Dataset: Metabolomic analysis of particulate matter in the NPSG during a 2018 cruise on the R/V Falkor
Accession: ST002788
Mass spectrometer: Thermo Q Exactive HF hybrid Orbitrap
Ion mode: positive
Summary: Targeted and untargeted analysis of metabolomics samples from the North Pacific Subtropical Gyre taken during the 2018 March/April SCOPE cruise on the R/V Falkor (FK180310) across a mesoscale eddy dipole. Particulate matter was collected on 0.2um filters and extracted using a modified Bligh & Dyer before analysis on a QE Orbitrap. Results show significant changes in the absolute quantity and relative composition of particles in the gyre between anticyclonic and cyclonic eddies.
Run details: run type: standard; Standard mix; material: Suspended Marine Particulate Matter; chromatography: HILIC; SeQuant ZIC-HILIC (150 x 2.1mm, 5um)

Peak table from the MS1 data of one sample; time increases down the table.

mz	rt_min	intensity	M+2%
135.117	12.33	4.6e4	-
354.940	12.33	4.0e4	-
301.165	12.33	3.8e4	-
496.917	12.34	4.8e4	-
350.218	12.34	4.2e4	-
201.021	12.36	5.2e4	-
108.056	12.36	5.1e4	-
166.083	12.36	5.0e4	-
186.112	12.36	4.1e4	-
168.102	12.36	3.9e4	-
80.980	12.36	3.2e4	-
304.027	12.37	8.5e4	-
271.974	12.37	4.2e4	-
104.908	12.37	3.9e4	-
63.058	12.37	3.7e4	-
185.033	12.37	3.4e4	-
133.101	12.37	3.2e4	-
364.233	12.37	3.2e4	-
177.055	12.37	3.1e4	-
253.144	12.39	4.6e4	-
152.107	12.39	4.0e4	-
352.015	12.39	3.4e4	-
149.060	12.40	4.8e4	-
131.070	12.40	3.9e4	-
291.031	12.40	3.9e4	-
143.070	12.40	3.0e4	-
229.016	12.42	4.9e4	-
223.097	12.42	3.9e4	-
96.081	12.42	3.8e4	-
97.001	12.42	3.4e4	-
222.149	12.42	3.3e4	-
180.102	12.43	4.4e4	-
138.103	12.43	3.7e4	-
74.072	12.43	3.5e4	-
150.091	12.45	5.1e4	-
312.016	12.45	4.3e4	-
85.065	12.45	3.6e4	-
198.996	12.45	3.0e4	-
280.999	12.46	4.5e4	-
810.132	12.46	4.2e4	-
139.087	12.46	3.9e4	-
237.149	12.48	4.6e4	-
128.082	12.48	4.3e4	-
123.141	12.48	4.0e4	-
223.133	12.48	3.7e4	-
145.934	12.48	3.5e4	-
445.558	12.49	7.2e4	-
184.057	12.49	4.4e4	-
112.087	12.49	4.1e4	-
152.047	12.51	3.6e4	-
117.102	12.51	3.3e4	-
151.123	12.52	5.8e4	-
308.170	12.52	5.8e4	-
410.971	12.52	5.2e4	-
269.035	12.52	3.9e4	-
187.144	12.52	3.8e4	-
868.138	12.54	6.7e4	-
60.058	12.54	4.9e4	-
149.096	12.54	4.3e4	-
96.056	12.54	4.1e4	-
351.018	12.54	3.9e4	-
111.067	12.55	4.6e4	-
163.075	12.55	4.4e4	-
149.060	12.55	4.0e4	-
289.000	12.55	3.7e4	-
177.127	12.55	3.4e4	-
137.082	12.55	3.2e4	-
114.055	12.55	3.0e4	-
170.089	12.57	4.2e4	-
269.138	12.57	3.7e4	-
72.045	12.57	3.4e4	-
191.957	12.57	3.2e4	-
112.087	12.58	4.7e4	-
301.164	12.58	4.5e4	-
285.170	12.58	3.8e4	-
156.102	12.58	3.4e4	-
108.081	12.58	3.1e4	-
131.070	12.60	4.1e4	-
244.155	12.60	3.4e4	-
102.128	12.61	3.6e4	-
161.013	12.63	3.9e4	-
216.123	12.63	3.2e4	-
273.119	12.64	5.8e4	-
95.049	12.64	4.9e4	-
151.075	12.64	3.4e4	-
143.003	12.66	5.1e4	-
166.086	12.66	4.9e4	-
267.159	12.66	4.1e4	-
199.181	12.67	4.6e4	-
115.095	12.67	3.8e4	-
278.212	12.67	3.4e4	-
504.913	12.67	3.2e4	-
247.048	12.69	9.1e4	-
140.082	12.69	6.4e4	-
324.202	12.69	4.4e4	-
135.067	12.69	3.5e4	-
126.078	12.70	3.4e4	-
211.097	12.70	3.4e4	-
192.954	12.70	3.3e4	-
248.032	12.72	5.5e4	-
350.217	12.72	5.4e4	-
137.984	12.72	5.2e4	-
264.144	12.72	4.7e4	-
218.139	12.72	4.4e4	-
135.117	12.72	3.5e4	-
153.076	12.72	3.2e4	-
354.940	12.72	3.2e4	-
178.023	12.72	3.1e4	-
399.970	12.73	4.3e4	-
283.154	12.73	3.9e4	-
186.160	12.73	3.5e4	-
269.139	12.75	3.7e4	-
80.980	12.75	3.5e4	-
84.045	12.75	3.0e4	-
166.083	12.76	4.5e4	-
712.879	12.78	3.9e4	-
60.058	12.79	5.9e4	-
115.059	12.79	5.2e4	-
253.965	12.79	3.8e4	-
327.001	12.81	4.7e4	-
180.102	12.81	4.3e4	-
223.133	12.81	4.3e4	-
127.098	12.81	4.0e4	-
255.123	12.81	3.7e4	-
153.077	12.82	4.0e4	-
96.056	12.82	4.0e4	-
99.532	12.82	3.6e4	-
118.123	12.84	1.1e5	-
274.165	12.84	6.5e4	-
151.098	12.84	4.4e4	-
138.103	12.84	3.4e4	-
198.996	12.84	3.0e4	-
647.884	12.86	5.4e4	-
169.122	12.86	4.8e4	-
289.000	12.86	3.1e4	-
136.076	12.86	3.0e4	-
101.108	12.87	5.5e4	-
177.055	12.87	3.7e4	-
152.047	12.87	3.1e4	-
242.139	12.87	3.0e4	-
271.154	12.89	4.2e4	-
413.987	12.90	6.1e4	-
480.940	12.90	5.4e4	-
336.326	12.90	4.5e4	-
126.103	12.90	4.3e4	-
285.030	12.90	4.3e4	-
126.078	12.90	3.8e4	-
202.180	12.90	3.7e4	-
256.263	12.90	3.3e4	-
127.042	12.90	3.1e4	-
185.033	12.90	3.0e4	-
83.018	12.92	9.6e4	-
112.087	12.92	4.2e4	-
271.974	12.92	3.4e4	-
225.038	12.93	4.4e4	-
648.885	12.93	3.7e4	-
255.123	12.93	3.6e4	-
201.001	12.93	3.4e4	-
174.113	12.95	7.2e4	-
151.075	12.95	4.6e4	-
191.957	12.95	3.4e4	-
74.531	12.96	6.0e4	-
310.988	12.96	5.9e4	-
331.962	12.96	3.7e4	-
199.993	12.96	3.4e4	-
96.056	12.96	3.0e4	-
280.999	12.98	4.7e4	-
269.138	12.98	3.4e4	-
603.894	12.98	3.0e4	-
370.963	12.99	4.5e4	-
496.917	12.99	4.1e4	-
231.123	12.99	3.1e4	-
156.102	13.01	3.9e4	-
89.060	13.04	4.3e4	-
93.041	13.04	3.5e4	-
352.015	13.04	3.4e4	-
178.023	13.04	3.3e4	-
628.908	13.04	3.3e4	-
350.217	13.07	3.4e4	-
177.127	13.07	3.0e4	-
183.032	13.08	9.0e4	-
192.138	13.08	4.7e4	-
376.233	13.08	4.4e4	-
152.107	13.10	4.1e4	-
272.010	13.10	3.6e4	-
112.087	13.11	3.7e4	-
191.957	13.11	3.3e4	-
133.101	13.11	3.0e4	-
135.117	13.13	4.4e4	-
136.112	13.13	4.3e4	-
152.047	13.13	4.0e4	-
199.993	13.13	3.8e4	-
324.033	13.14	6.2e4	-
198.025	13.14	5.5e4	-
193.046	13.14	5.4e4	-
97.040	13.14	4.7e4	-
163.112	13.14	4.1e4	-
203.037	13.14	3.2e4	-
183.036	13.16	9.0e4	-
140.082	13.16	5.4e4	-
